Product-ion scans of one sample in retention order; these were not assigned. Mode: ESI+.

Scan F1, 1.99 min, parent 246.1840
m/z (Th) | I
:--- | :---
118.0724 | 541
121.1009 | 514
133.1118 | 622
146.0565 | 405
153.0928 | 486
169.0738 | 541
177.1612 | 486
187.0943 | 1000
188.0690 | 757
198.0713 | 514
202.1323 | 541
227.0880 | 568
228.1198 | 595
244.1027 | 432

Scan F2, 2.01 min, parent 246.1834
m/z (Th) | I
:--- | :---
105.0303 | 692
137.0329 | 769
147.9889 | 769
150.9689 | 808
165.0863 | 769
187.0954 | 769
199.1781 | 769
206.0633 | 1000
209.1284 | 769

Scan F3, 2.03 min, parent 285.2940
m/z (Th) | I
:--- | :---
103.0734 | 877
109.1007 | 1000
111.0761 | 356
121.1063 | 322
125.0984 | 533
131.1066 | 367
167.1441 | 489
177.1112 | 367
191.1772 | 445
215.1987 | 545
229.2172 | 389
233.2047 | 378
244.2389 | 378
247.2457 | 411

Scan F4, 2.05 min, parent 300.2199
m/z (Th) | I
:--- | :---
103.0720 | 89
109.1015 | 128
111.0817 | 119
177.1116 | 138
239.2355 | 153
240.2445 | 162
257.1622 | 104
257.2470 | 1000
258.2511 | 199
259.2495 | 135
275.2562 | 235
276.2581 | 116
283.1747 | 162
285.2788 | 135

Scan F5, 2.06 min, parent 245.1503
m/z (Th) | I
:--- | :---
96.9672 | 247
105.0684 | 247
111.0468 | 259
117.0686 | 259
129.0625 | 224
132.0987 | 212
144.0967 | 224
148.0856 | 271
169.0617 | 224
183.0320 | 224
187.0978 | 1000
188.1007 | 177
243.1268 | 247
243.2943 | 282

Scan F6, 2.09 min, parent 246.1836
m/z (Th) | I
:--- | :---
112.0779 | 241
130.0491 | 241
133.0660 | 185
139.0464 | 222
162.1389 | 204
179.0915 | 204
187.0952 | 1000
188.0990 | 361
199.1810 | 213
205.0681 | 231
217.0950 | 269
222.9933 | 204
231.1327 | 213
243.0525 | 194

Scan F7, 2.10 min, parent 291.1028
m/z (Th) | I
:--- | :---
115.0559 | 80
119.0488 | 99
123.0436 | 392
139.0378 | 1000
140.0409 | 132
157.1054 | 59
161.0572 | 85
165.0538 | 90
207.0646 | 213
208.0718 | 69
233.0682 | 80
262.0506 | 73
273.0730 | 111
289.1652 | 78

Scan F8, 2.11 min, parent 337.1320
m/z (Th) | I
:--- | :---
121.0267 | 179
133.1028 | 236
136.0132 | 179
136.0549 | 208
169.0876 | 179
222.0802 | 141
236.1194 | 198
254.2438 | 179
257.2548 | 189
278.0911 | 189
301.1551 | 179
302.0909 | 179
335.1301 | 189
335.1683 | 1000

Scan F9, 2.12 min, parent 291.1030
m/z (Th) | I
:--- | :---
105.0359 | 115
123.0443 | 1000
139.0394 | 962
140.0415 | 119
147.0442 | 230
165.0540 | 323
166.0611 | 153
181.0498 | 111
207.0633 | 311
225.1271 | 115
233.0678 | 179
251.0832 | 111
289.1209 | 200
289.1655 | 128

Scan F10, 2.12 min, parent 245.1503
m/z (Th) | I
:--- | :---
129.0535 | 568
135.1173 | 545
141.0936 | 500
162.1213 | 523
172.0868 | 477
187.0981 | 682
192.0379 | 477
197.1268 | 796
198.1106 | 682
204.9319 | 500
211.1314 | 1000
212.1495 | 545
221.0578 | 568
228.1290 | 591

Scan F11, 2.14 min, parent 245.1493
m/z (Th) | I
:--- | :---
109.0986 | 786
132.0998 | 786
141.1124 | 715
161.0976 | 715
169.1212 | 965
172.1154 | 679
175.1149 | 715
187.0291 | 679
197.1237 | 786
198.1372 | 822
200.1315 | 750
211.1314 | 1000
227.0522 | 893
228.1277 | 715

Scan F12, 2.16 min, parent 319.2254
m/z (Th) | I
:--- | :---
121.0660 | 62
151.0642 | 68
151.0935 | 62
159.1128 | 102
161.0572 | 71
171.0987 | 1000
194.0599 | 77
197.1184 | 65
199.0940 | 65
209.0795 | 68
215.9921 | 80
275.9203 | 65
289.3357 | 83
303.1595 | 68

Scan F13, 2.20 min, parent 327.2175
m/z (Th) | I
:--- | :---
109.1033 | 79
111.1160 | 71
121.0980 | 64
123.1166 | 60
131.1057 | 67
182.1564 | 60
205.1940 | 49
267.2675 | 148
271.2150 | 49
285.2776 | 1000
286.2840 | 154
287.2876 | 96
303.2878 | 135
325.1500 | 77

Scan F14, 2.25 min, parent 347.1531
m/z (Th) | I
:--- | :---
110.0384 | 52
111.0435 | 47
125.0612 | 59
134.0909 | 49
139.0399 | 59
153.0535 | 120
154.0622 | 57
155.0706 | 69
170.0591 | 52
185.0805 | 1000
186.0844 | 64
187.0828 | 66
201.1211 | 49
308.2697 | 49

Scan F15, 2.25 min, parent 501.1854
m/z (Th) | I
:--- | :---
133.0890 | 917
134.0702 | 834
156.0630 | 834
159.0753 | 875
167.0644 | 834
189.0822 | 1000
272.0964 | 834
274.0348 | 958
305.1465 | 834
313.1197 | 875
318.2183 | 834
339.1523 | 875
353.1074 | 875
494.2322 | 958

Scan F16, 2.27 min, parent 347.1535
m/z (Th) | I
:--- | :---
98.0644 | 120
125.0587 | 417
126.0576 | 135
133.0914 | 120
153.0524 | 156
154.0632 | 250
155.0860 | 120
169.0541 | 135
185.0808 | 1000
186.0811 | 375
213.0917 | 125
215.1048 | 125
238.1423 | 130
287.1991 | 141

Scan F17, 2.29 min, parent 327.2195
m/z (Th) | I
:--- | :---
107.0527 | 72
109.1003 | 102
133.0852 | 157
195.1776 | 72
205.1909 | 72
230.1393 | 75
230.9846 | 75
267.2693 | 204
285.2790 | 1000
286.2807 | 202
287.2813 | 110
303.2899 | 298
304.2949 | 75
325.1497 | 83

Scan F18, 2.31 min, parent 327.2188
m/z (Th) | I
:--- | :---
123.1172 | 76
133.0853 | 169
137.1323 | 83
149.0238 | 79
177.1132 | 88
193.1001 | 71
197.1240 | 62
221.1416 | 88
267.2696 | 76
285.2788 | 1000
286.2776 | 336
294.1367 | 62
303.2870 | 209
304.2923 | 62

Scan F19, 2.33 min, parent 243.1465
m/z (Th) | I
:--- | :---
125.0934 | 108
129.0658 | 167
132.1030 | 431
133.1018 | 142
162.1415 | 137
177.0434 | 118
179.0729 | 118
197.1291 | 1000
198.1257 | 196
199.1389 | 113
207.1779 | 118
211.1268 | 152
215.0143 | 127
241.0955 | 162

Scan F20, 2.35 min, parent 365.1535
m/z (Th) | I
:--- | :---
95.0464 | 219
138.0728 | 181
139.0769 | 191
185.0954 | 276
207.1149 | 238
218.0803 | 191
243.0988 | 181
278.1108 | 238
287.0843 | 210
324.0022 | 229
351.1968 | 238
362.2381 | 219
363.1635 | 1000
363.2477 | 390

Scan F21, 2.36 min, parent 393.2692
m/z (Th) | I
:--- | :---
111.0803 | 306
145.0984 | 306
149.0222 | 1000
151.0374 | 306
155.0697 | 389
167.9185 | 306
169.0850 | 361
221.1061 | 333
267.1473 | 306
279.1597 | 347
335.9415 | 347
371.1947 | 306
387.2729 | 319
391.0986 | 333

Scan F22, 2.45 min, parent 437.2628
m/z (Th) | I
:--- | :---
131.0874 | 482
136.0735 | 444
140.0446 | 630
165.0838 | 1000
207.1436 | 463
225.9990 | 482
226.0707 | 426
271.0970 | 556
272.1914 | 463
314.2006 | 444
315.1705 | 518
386.7488 | 426
397.2547 | 426
434.1981 | 741

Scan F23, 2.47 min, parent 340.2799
m/z (Th) | I
:--- | :---
101.0581 | 114
105.0313 | 149
121.1010 | 119
163.0758 | 1000
205.0884 | 154
227.1749 | 259
283.0898 | 119
286.1487 | 119
321.1884 | 119
322.2488 | 697
323.2499 | 318
325.0911 | 184
338.1072 | 373
338.1630 | 119

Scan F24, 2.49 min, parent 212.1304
m/z (Th) | I
:--- | :---
94.0644 | 616
102.0359 | 641
119.0581 | 974
123.0799 | 1000
139.0746 | 718
148.0809 | 538
168.0577 | 590
172.1337 | 923
175.1439 | 667
191.0556 | 590
193.0835 | 769
193.1250 | 564
196.1371 | 538
210.1125 | 949

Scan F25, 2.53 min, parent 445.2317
m/z (Th) | I
:--- | :---
107.0851 | 43
131.0907 | 33
133.1019 | 35
147.0786 | 44
159.0802 | 37
173.0924 | 41
189.0903 | 37
193.0868 | 131
201.1268 | 34
217.1213 | 63
247.1307 | 179
265.1440 | 1000
266.1438 | 158
429.2791 | 52

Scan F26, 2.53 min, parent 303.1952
m/z (Th) | I
:--- | :---
95.0504 | 647
99.9818 | 706
114.0906 | 706
116.0762 | 765
121.0682 | 1000
133.0844 | 588
135.0804 | 676
171.1128 | 706
211.0044 | 647
215.1204 | 676
257.1893 | 676
259.1428 | 676
281.1364 | 706
286.1589 | 618

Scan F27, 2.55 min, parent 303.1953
m/z (Th) | I
:--- | :---
98.9744 | 211
113.0599 | 202
122.0590 | 211
127.1072 | 237
141.0888 | 211
153.1238 | 202
215.1261 | 1000
229.1571 | 228
256.1915 | 246
270.0112 | 202
270.2105 | 219
271.1787 | 386
285.2758 | 386
301.1253 | 263

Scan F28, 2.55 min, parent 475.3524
m/z (Th) | I
:--- | :---
133.0873 | 254
134.0862 | 172
167.0720 | 187
171.1153 | 179
177.1105 | 455
213.0409 | 179
257.1877 | 194
387.1633 | 194
448.0324 | 201
455.2544 | 276
456.2615 | 179
459.2806 | 1000
460.2760 | 440
473.1890 | 194

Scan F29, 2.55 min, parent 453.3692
m/z (Th) | I
:--- | :---
111.0426 | 509
114.0899 | 1000
121.1032 | 424
151.0398 | 441
209.1681 | 475
249.1530 | 441
261.1321 | 390
271.1100 | 559
355.1537 | 441
402.7219 | 407
409.1107 | 407
436.3369 | 441
450.1909 | 458
451.2148 | 543

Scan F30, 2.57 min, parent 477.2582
m/z (Th) | I
:--- | :---
112.0737 | 79
115.0535 | 91
133.0859 | 132
177.1112 | 91
181.0486 | 87
209.1198 | 91
278.1541 | 79
315.1210 | 83
327.0693 | 83
415.2647 | 177
443.1530 | 94
459.2817 | 427
460.2865 | 196
475.3263 | 1000

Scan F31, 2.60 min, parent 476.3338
m/z (Th) | I
:--- | :---
134.0909 | 152
181.0819 | 152
217.0423 | 152
221.1407 | 177
230.1303 | 159
233.0894 | 220
301.0620 | 146
336.1201 | 159
366.1353 | 146
413.3723 | 165
415.2536 | 329
451.9505 | 171
459.2788 | 1000
460.2788 | 207

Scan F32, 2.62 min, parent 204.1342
m/z (Th) | I
:--- | :---
101.0594 | 54
102.0559 | 54
105.0685 | 54
114.0919 | 77
123.0759 | 54
132.1013 | 54
143.1057 | 77
144.0013 | 59
151.0708 | 64
156.1475 | 54
158.1175 | 1000
159.1223 | 116
169.1212 | 57
183.0698 | 57

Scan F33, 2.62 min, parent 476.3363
m/z (Th) | I
:--- | :---
133.0856 | 167
153.0181 | 106
173.9383 | 114
177.1104 | 187
190.0922 | 102
193.0504 | 94
221.1379 | 195
253.1323 | 94
305.0595 | 102
309.1859 | 126
327.2089 | 118
457.3066 | 150
459.2797 | 1000
460.2831 | 215

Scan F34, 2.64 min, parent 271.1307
m/z (Th) | I
:--- | :---
127.0803 | 547
131.0851 | 524
138.9785 | 547
154.0602 | 524
179.1128 | 1000
206.1148 | 571
212.1264 | 524
215.1223 | 524
227.0972 | 547
229.2164 | 857
247.0299 | 833
249.0652 | 524
249.1373 | 714
269.1111 | 690

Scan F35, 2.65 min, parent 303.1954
m/z (Th) | I
:--- | :---
99.0457 | 358
106.0367 | 373
113.0588 | 328
129.0693 | 388
166.0816 | 343
197.1213 | 328
218.0893 | 328
223.1448 | 373
249.0652 | 523
250.1048 | 328
256.1880 | 1000
269.1365 | 493
285.2782 | 448
301.1586 | 388

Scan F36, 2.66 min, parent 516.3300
m/z (Th) | I
:--- | :---
131.0714 | 88
133.0872 | 78
155.0703 | 76
181.0498 | 71
261.1336 | 123
271.1151 | 109
305.1565 | 107
309.1889 | 133
411.2201 | 107
499.2745 | 1000
500.2780 | 386
501.2770 | 73
503.3120 | 118
514.2268 | 90

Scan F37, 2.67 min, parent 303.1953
m/z (Th) | I
:--- | :---
122.0590 | 558
137.0655 | 512
139.0399 | 651
142.0847 | 535
167.9571 | 558
171.1075 | 558
224.1288 | 768
231.1508 | 558
239.1381 | 512
256.1910 | 1000
274.0214 | 512
285.2762 | 907
286.3169 | 605
301.6935 | 512

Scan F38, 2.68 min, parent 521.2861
m/z (Th) | I
:--- | :---
127.0758 | 115
133.0851 | 150
221.1358 | 128
251.1559 | 124
265.1418 | 137
267.1569 | 150
337.0984 | 128
375.1734 | 115
459.2831 | 128
463.2630 | 115
498.4928 | 119
503.3055 | 1000
504.3112 | 243
519.1451 | 128

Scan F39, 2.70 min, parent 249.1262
m/z (Th) | I
:--- | :---
115.9584 | 369
116.0618 | 1000
117.0722 | 554
119.0510 | 400
126.0447 | 400
128.0586 | 600
141.0645 | 570
146.0699 | 385
157.0829 | 385
158.0712 | 400
183.0724 | 415
187.0740 | 939
189.0918 | 508
219.0995 | 785

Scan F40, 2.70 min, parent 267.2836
m/z (Th) | I
:--- | :---
115.0546 | 116
116.0606 | 112
128.0612 | 114
129.0694 | 92
131.0505 | 90
131.0850 | 86
141.0697 | 125
205.0844 | 105
207.0986 | 108
219.1012 | 71
232.0995 | 73
249.1120 | 1000
250.1150 | 217
265.1437 | 103

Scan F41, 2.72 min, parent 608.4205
m/z (Th) | I
:--- | :---
106.0735 | 89
163.0744 | 86
177.1104 | 234
267.1308 | 89
318.1848 | 86
337.1085 | 89
365.1367 | 141
548.9600 | 96
591.3580 | 519
592.3592 | 131
605.2195 | 1000
605.3486 | 103
605.4730 | 89
606.2242 | 660

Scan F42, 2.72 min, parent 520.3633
m/z (Th) | I
:--- | :---
131.0729 | 91
133.0853 | 104
175.0939 | 104
177.1117 | 265
219.1000 | 164
309.1952 | 131
325.1414 | 107
440.6600 | 151
459.2697 | 97
498.5001 | 138
503.3082 | 1000
504.3136 | 191
507.5067 | 161
517.2198 | 91

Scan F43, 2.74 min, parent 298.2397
m/z (Th) | I
:--- | :---
117.0932 | 160
135.1126 | 80
147.1025 | 310
190.1305 | 80
201.1837 | 80
211.0731 | 123
221.1356 | 87
239.2372 | 160
241.0851 | 117
257.2472 | 1000
258.2491 | 230
275.2596 | 303
281.1960 | 273
282.1913 | 83

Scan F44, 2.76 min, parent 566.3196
m/z (Th) | I
:--- | :---
133.0853 | 406
154.1168 | 232
177.1068 | 217
221.1393 | 283
222.1414 | 435
283.1766 | 355
418.2207 | 203
496.3156 | 188
547.3299 | 970
548.3336 | 362
549.3329 | 275
563.1321 | 188
564.1272 | 311
564.3596 | 1000

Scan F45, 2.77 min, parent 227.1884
m/z (Th) | I
:--- | :---
110.0617 | 357
111.0439 | 428
114.0900 | 557
121.0660 | 443
127.1161 | 343
164.1440 | 514
183.1027 | 443
186.9602 | 386
207.1429 | 685
209.1111 | 414
209.1566 | 1000
213.1792 | 672
218.1686 | 957
225.1581 | 428

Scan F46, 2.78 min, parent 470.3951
m/z (Th) | I
:--- | :---
100.0752 | 60
113.1062 | 60
114.0928 | 115
140.0704 | 62
182.1541 | 170
209.1643 | 83
343.0479 | 62
379.0730 | 60
435.3320 | 83
442.2605 | 62
453.3424 | 1000
453.4351 | 68
454.3445 | 213
455.3513 | 80

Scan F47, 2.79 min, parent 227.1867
m/z (Th) | I
:--- | :---
114.0899 | 575
135.0826 | 255
143.1246 | 196
164.1450 | 288
167.1421 | 248
182.1521 | 262
186.9583 | 523
191.1077 | 209
191.1397 | 235
207.1036 | 445
209.1542 | 1000
210.1499 | 216
213.1768 | 399
225.1073 | 229

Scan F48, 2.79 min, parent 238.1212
m/z (Th) | I
:--- | :---
97.0984 | 94
103.0551 | 195
110.1060 | 86
118.0724 | 79
120.0806 | 1000
127.0534 | 79
141.1289 | 83
144.0585 | 117
159.0495 | 86
164.0813 | 102
192.1026 | 545
197.0625 | 90
201.1104 | 79
207.1006 | 98

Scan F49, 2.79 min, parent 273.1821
m/z (Th) | I
:--- | :---
135.0745 | 302
149.0137 | 244
159.9590 | 256
183.1100 | 256
221.0380 | 279
222.0708 | 244
227.1330 | 244
235.1335 | 244
237.1083 | 267
239.1196 | 244
251.1118 | 256
257.1621 | 244
257.2462 | 453
271.1261 | 1000

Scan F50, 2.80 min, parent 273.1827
m/z (Th) | I
:--- | :---
101.0577 | 463
102.0659 | 537
113.0333 | 426
123.0825 | 481
138.0635 | 481
141.0864 | 426
151.0740 | 426
153.0893 | 537
236.1010 | 463
238.1416 | 481
253.1132 | 481
257.2227 | 444
257.2450 | 500
271.1308 | 1000

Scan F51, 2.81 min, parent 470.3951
m/z (Th) | I
:--- | :---
113.1063 | 122
151.0345 | 73
181.0529 | 82
203.1314 | 73
209.1663 | 149
210.1503 | 122
226.1863 | 88
286.0511 | 76
319.0612 | 76
340.2734 | 85
436.3334 | 85
453.3429 | 1000
454.3475 | 131
455.3513 | 79

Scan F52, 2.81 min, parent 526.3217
m/z (Th) | I
:--- | :---
131.0486 | 653
131.0714 | 510
137.0613 | 816
142.0729 | 551
144.0657 | 469
144.1206 | 469
219.1000 | 1000
221.0824 | 469
295.1304 | 796
327.1583 | 796
341.0917 | 449
355.0562 | 449
420.2480 | 449
482.8103 | 490

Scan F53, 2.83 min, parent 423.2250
m/z (Th) | I
:--- | :---
104.0641 | 116
123.0406 | 110
163.0753 | 168
167.0704 | 1000
168.0724 | 125
177.0923 | 143
193.0888 | 101
225.1121 | 113
237.1140 | 101
282.1005 | 107
313.1390 | 122
355.1554 | 125
387.1800 | 119
405.1955 | 107

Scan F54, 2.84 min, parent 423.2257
m/z (Th) | I
:--- | :---
123.0415 | 100
137.0592 | 87
163.0734 | 89
164.0734 | 89
167.0702 | 1000
168.0758 | 175
177.0903 | 114
193.0859 | 380
205.0887 | 87
233.1170 | 164
355.1545 | 424
356.1577 | 109
405.1920 | 150
421.2361 | 89

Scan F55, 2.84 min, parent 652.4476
m/z (Th) | I
:--- | :---
133.0839 | 464
177.1163 | 247
227.0882 | 258
228.1320 | 268
337.1044 | 876
365.1310 | 340
503.3430 | 309
543.1055 | 258
587.7966 | 258
591.3756 | 319
619.4135 | 278
632.3566 | 299
635.3824 | 1000
636.3889 | 299

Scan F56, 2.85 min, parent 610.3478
m/z (Th) | I
:--- | :---
111.0405 | 122
133.0859 | 133
145.1008 | 133
177.1129 | 282
181.0517 | 138
221.1399 | 197
235.0878 | 144
267.1570 | 160
591.3530 | 510
592.3550 | 293
593.3666 | 186
607.2404 | 394
608.2355 | 245
608.3867 | 1000

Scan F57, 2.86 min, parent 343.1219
m/z (Th) | I
:--- | :---
105.0342 | 233
123.0791 | 73
127.0368 | 113
140.0459 | 76
153.0500 | 92
163.0749 | 471
181.0495 | 1000
182.0552 | 131
183.1127 | 76
199.0596 | 471
200.0676 | 99
295.1338 | 97
315.1774 | 68
325.0940 | 264

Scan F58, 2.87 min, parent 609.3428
m/z (Th) | I
:--- | :---
129.0557 | 214
132.0794 | 188
133.0851 | 359
175.0912 | 188
177.1146 | 504
181.0524 | 316
233.1410 | 197
265.1725 | 222
267.1587 | 333
353.2104 | 256
433.2010 | 231
580.7899 | 265
591.3595 | 1000
592.3546 | 350

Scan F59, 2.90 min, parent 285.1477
m/z (Th) | I
:--- | :---
78.9809 | 575
114.0913 | 800
139.1496 | 575
153.1254 | 775
154.1341 | 625
167.1439 | 1000
173.1525 | 550
201.0738 | 550
203.1059 | 625
223.1536 | 725
226.1892 | 575
235.1001 | 550
242.1513 | 575
265.1478 | 750

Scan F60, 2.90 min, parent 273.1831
m/z (Th) | I
:--- | :---
110.9714 | 466
116.0676 | 379
153.0918 | 517
156.9583 | 345
159.0827 | 362
163.0744 | 414
192.1040 | 483
197.1575 | 431
217.0921 | 379
221.1564 | 362
228.1560 | 397
230.9785 | 1000
271.1100 | 483
271.1504 | 776

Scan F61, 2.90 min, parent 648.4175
m/z (Th) | I
:--- | :---
131.0008 | 111
133.0858 | 182
195.1221 | 124
305.1616 | 177
307.1509 | 230
337.1113 | 155
353.1595 | 115
405.0992 | 115
603.2003 | 146
631.3556 | 1000
632.3562 | 305
633.3583 | 226
634.3647 | 137
635.3851 | 212

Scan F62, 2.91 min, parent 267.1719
m/z (Th) | I
:--- | :---
110.0995 | 479
131.0714 | 458
144.0513 | 500
161.1304 | 500
173.0598 | 562
174.0673 | 458
190.0611 | 813
218.0940 | 813
221.1120 | 479
229.1390 | 500
240.1506 | 479
249.1079 | 1000
251.2032 | 458
265.1393 | 479

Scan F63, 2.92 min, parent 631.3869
m/z (Th) | I
:--- | :---
126.0626 | 342
133.0862 | 506
135.0433 | 329
175.0938 | 468
177.1120 | 1000
349.1876 | 418
367.2025 | 329
393.2085 | 367
437.2355 | 367
438.2474 | 380
543.2988 | 367
588.3322 | 354
628.4318 | 785
629.3212 | 557

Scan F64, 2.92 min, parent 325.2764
m/z (Th) | I
:--- | :---
101.1009 | 103
107.0776 | 79
122.0354 | 112
127.1453 | 91
135.0849 | 79
163.1318 | 427
167.1516 | 91
246.1451 | 191
267.2705 | 151
268.2727 | 118
285.2786 | 1000
286.2841 | 339
303.2876 | 318
323.1418 | 124

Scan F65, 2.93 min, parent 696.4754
m/z (Th) | I
:--- | :---
177.1069 | 690
179.1181 | 431
194.1125 | 397
204.0931 | 431
219.0856 | 397
267.1634 | 621
427.2751 | 397
432.1796 | 448
676.3859 | 621
679.4165 | 1000
680.4261 | 742
692.4009 | 517
693.4161 | 742
694.2836 | 448

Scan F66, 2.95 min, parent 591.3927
m/z (Th) | I
:--- | :---
133.0862 | 1000
175.0950 | 224
177.1108 | 752
221.1377 | 415
265.1612 | 146
309.1881 | 167
327.2023 | 124
353.2171 | 143
365.1412 | 119
503.3053 | 121
547.3293 | 235
548.3369 | 129
588.4097 | 415
589.4072 | 175

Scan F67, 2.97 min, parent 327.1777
m/z (Th) | I
:--- | :---
107.0713 | 200
109.1024 | 135
123.1168 | 121
133.0642 | 251
137.0602 | 490
138.0589 | 113
163.0750 | 580
163.1322 | 904
267.2701 | 166
285.2786 | 1000
286.2798 | 338
295.1329 | 310
303.2885 | 245
304.2946 | 144

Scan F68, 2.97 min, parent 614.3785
m/z (Th) | I
:--- | :---
127.0355 | 326
131.0532 | 326
169.1057 | 337
187.1079 | 267
200.0489 | 279
218.0510 | 267
261.1533 | 291
278.9969 | 267
303.0891 | 1000
304.0900 | 384
328.0948 | 279
369.2229 | 407
505.7859 | 302
563.9241 | 314

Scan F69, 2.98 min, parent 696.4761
m/z (Th) | I
:--- | :---
263.0137 | 300
267.1700 | 388
333.1813 | 375
381.1917 | 312
391.1520 | 300
440.2434 | 300
453.2658 | 350
477.2444 | 312
638.9197 | 362
679.3921 | 963
680.4147 | 588
692.4130 | 500
693.4091 | 1000
694.4111 | 838

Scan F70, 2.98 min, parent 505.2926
m/z (Th) | I
:--- | :---
109.0640 | 62
109.1011 | 96
135.1185 | 147
137.0958 | 80
175.1490 | 180
193.1602 | 207
211.1689 | 1000
212.1714 | 154
261.0462 | 78
362.7246 | 67
373.2222 | 229
459.2799 | 65
487.2766 | 131
505.2920 | 91

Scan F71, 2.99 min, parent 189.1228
m/z (Th) | I
:--- | :---
97.1021 | 88
98.1037 | 105
107.0869 | 129
125.0951 | 1000
126.0998 | 155
128.9518 | 54
133.1003 | 80
143.1057 | 88
145.9335 | 86
153.0913 | 127
159.9740 | 56
167.9725 | 77
171.1022 | 486
172.1023 | 56

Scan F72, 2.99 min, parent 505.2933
m/z (Th) | I
:--- | :---
109.0999 | 169
116.1083 | 77
135.1170 | 147
151.1490 | 83
174.8755 | 62
175.1477 | 83
193.1573 | 248
211.1691 | 1000
212.1728 | 248
261.0419 | 75
267.1565 | 79
286.0477 | 73
317.0680 | 134
373.2191 | 180

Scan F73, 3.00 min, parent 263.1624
m/z (Th) | I
:--- | :---
97.1000 | 123
99.0416 | 81
107.0828 | 87
125.0946 | 784
143.1070 | 165
171.1002 | 692
172.1030 | 146
189.1113 | 322
190.0893 | 112
227.1274 | 919
227.1623 | 137
228.1324 | 171
245.1381 | 1000
246.1414 | 193

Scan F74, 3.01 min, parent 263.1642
m/z (Th) | I
:--- | :---
97.0997 | 149
125.0961 | 380
143.1069 | 119
153.0921 | 142
171.1014 | 654
172.1029 | 176
189.1115 | 756
190.1149 | 122
203.0701 | 98
209.1507 | 258
227.1280 | 1000
228.1310 | 210
245.1375 | 848
246.1405 | 210

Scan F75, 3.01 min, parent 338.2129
m/z (Th) | I
:--- | :---
125.0667 | 276
133.0845 | 724
135.1034 | 276
147.1242 | 276
178.0845 | 276
197.1084 | 586
219.1221 | 816
221.1347 | 402
263.1450 | 701
315.1596 | 299
318.6884 | 540
329.1912 | 1000
329.6911 | 368
336.1801 | 322

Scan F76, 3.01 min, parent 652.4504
m/z (Th) | I
:--- | :---
133.0856 | 126
134.0862 | 79
177.1126 | 223
221.1390 | 204
265.1103 | 104
285.1317 | 110
337.1069 | 142
353.2213 | 107
393.1828 | 245
570.9804 | 94
591.3606 | 94
632.3548 | 91
635.3838 | 1000
636.3838 | 227

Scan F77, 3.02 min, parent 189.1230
m/z (Th) | I
:--- | :---
97.1024 | 139
106.9352 | 39
107.0851 | 70
118.0725 | 39
125.0961 | 1000
126.0991 | 151
133.1013 | 46
135.0794 | 113
143.1070 | 91
145.0481 | 34
153.0865 | 98
155.1107 | 32
171.1025 | 361
172.1082 | 60

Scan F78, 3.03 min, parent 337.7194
m/z (Th) | I
:--- | :---
133.0867 | 233
144.0716 | 181
177.1108 | 347
199.1305 | 238
210.1143 | 264
221.1355 | 218
239.1443 | 166
318.1906 | 358
318.7010 | 316
326.7029 | 197
329.1861 | 1000
329.6904 | 378
335.1276 | 166
336.1898 | 244

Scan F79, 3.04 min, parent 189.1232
m/z (Th) | I
:--- | :---
97.1000 | 116
101.9656 | 56
107.0856 | 174
117.9321 | 48
125.0969 | 1000
126.0973 | 77
133.1027 | 48
135.0820 | 72
143.1057 | 95
153.0898 | 104
160.0571 | 54
161.0976 | 50
169.0669 | 60
171.1015 | 472

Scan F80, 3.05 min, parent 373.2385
m/z (Th) | I
:--- | :---
105.0705 | 208
107.0854 | 179
133.0865 | 213
135.1173 | 221
177.1111 | 175
185.1115 | 275
193.1578 | 404
211.1701 | 1000
212.1714 | 288
274.1378 | 175
362.2201 | 300
362.7270 | 308
371.2018 | 413
371.2452 | 200

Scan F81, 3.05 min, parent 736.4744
m/z (Th) | I
:--- | :---
133.0897 | 331
175.0991 | 199
177.1105 | 287
344.1020 | 228
377.1633 | 191
391.7184 | 184
600.2206 | 184
719.4041 | 1000
720.4097 | 412
721.4050 | 265
723.4470 | 316
724.0154 | 213
733.4804 | 449
734.4858 | 331

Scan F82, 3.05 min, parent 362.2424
m/z (Th) | I
:--- | :---
105.0343 | 503
133.0840 | 683
163.0751 | 1000
175.0925 | 262
177.1121 | 503
200.1269 | 297
221.1382 | 538
241.1349 | 352
263.1503 | 435
327.2006 | 221
343.1524 | 297
351.2021 | 407
351.7032 | 324
360.2087 | 910

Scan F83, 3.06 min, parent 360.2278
m/z (Th) | I
:--- | :---
105.0318 | 327
133.0850 | 519
163.0746 | 1000
177.1088 | 282
197.1091 | 162
219.1235 | 286
241.1379 | 323
263.1468 | 241
285.1567 | 165
307.1743 | 165
340.2148 | 173
340.7091 | 256
349.1835 | 173
351.1961 | 436

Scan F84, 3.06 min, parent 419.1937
m/z (Th) | I
:--- | :---
117.0706 | 139
145.0634 | 141
167.0714 | 372
173.0606 | 266
190.0624 | 245
205.0848 | 1000
217.0859 | 496
219.1018 | 142
235.0954 | 547
265.1062 | 323
330.1104 | 233
331.1173 | 168
383.1462 | 418
401.1580 | 268

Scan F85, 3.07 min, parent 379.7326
m/z (Th) | I
:--- | :---
133.0853 | 132
171.1029 | 160
189.1126 | 414
248.1393 | 567
263.1520 | 165
296.1506 | 167
318.1599 | 134
360.2115 | 212
368.7196 | 334
369.2204 | 181
371.1971 | 1000
371.7002 | 346
372.1977 | 205
373.2154 | 179

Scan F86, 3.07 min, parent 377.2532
m/z (Th) | I
:--- | :---
125.0959 | 287
171.1014 | 636
177.1113 | 111
189.1119 | 1000
248.1390 | 287
360.2073 | 531
360.7094 | 235
361.2117 | 105
368.7204 | 559
369.2198 | 120
370.7315 | 194
371.1979 | 784
371.6976 | 151
375.1871 | 136

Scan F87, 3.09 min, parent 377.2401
m/z (Th) | I
:--- | :---
97.1019 | 55
125.0960 | 143
150.0678 | 58
153.0899 | 47
155.1081 | 45
171.1015 | 997
172.1047 | 66
177.1105 | 48
189.1118 | 1000
190.1158 | 108
221.1378 | 60
248.1383 | 299
375.1364 | 61
375.2562 | 48

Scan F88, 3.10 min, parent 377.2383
m/z (Th) | I
:--- | :---
125.0953 | 207
133.0873 | 28
135.0781 | 27
143.1076 | 37
150.0652 | 29
171.1015 | 972
172.1048 | 90
173.1018 | 24
189.1126 | 1000
190.1155 | 129
212.1669 | 26
248.1392 | 113
362.2238 | 30
375.1891 | 29

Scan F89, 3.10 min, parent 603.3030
m/z (Th) | I
:--- | :---
171.0334 | 70
191.0373 | 62
209.0480 | 192
227.0584 | 248
228.0625 | 91
245.0704 | 334
246.0726 | 63
263.0800 | 165
264.0808 | 46
281.0953 | 37
415.1640 | 1000
416.1663 | 222
433.1766 | 49
601.4174 | 34

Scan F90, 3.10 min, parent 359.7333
m/z (Th) | I
:--- | :---
105.0336 | 238
133.0839 | 202
145.0984 | 129
163.0754 | 1000
188.1128 | 137
199.1244 | 266
221.1385 | 137
307.1933 | 145
340.2096 | 363
348.7285 | 198
349.2197 | 173
351.2016 | 778
351.6987 | 262
357.0934 | 137

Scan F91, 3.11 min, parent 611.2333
m/z (Th) | I
:--- | :---
129.0549 | 129
147.0646 | 76
153.0176 | 231
154.0182 | 98
177.0551 | 162
219.0680 | 71
233.0752 | 176
303.0856 | 1000
304.0916 | 160
345.0965 | 102
413.1236 | 162
431.1245 | 105
449.1425 | 167
465.1414 | 245

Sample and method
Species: Homo sapiens
Acquired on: maXis
Preparation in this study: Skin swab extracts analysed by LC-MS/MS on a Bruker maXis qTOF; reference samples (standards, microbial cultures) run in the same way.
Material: skin swab
Study: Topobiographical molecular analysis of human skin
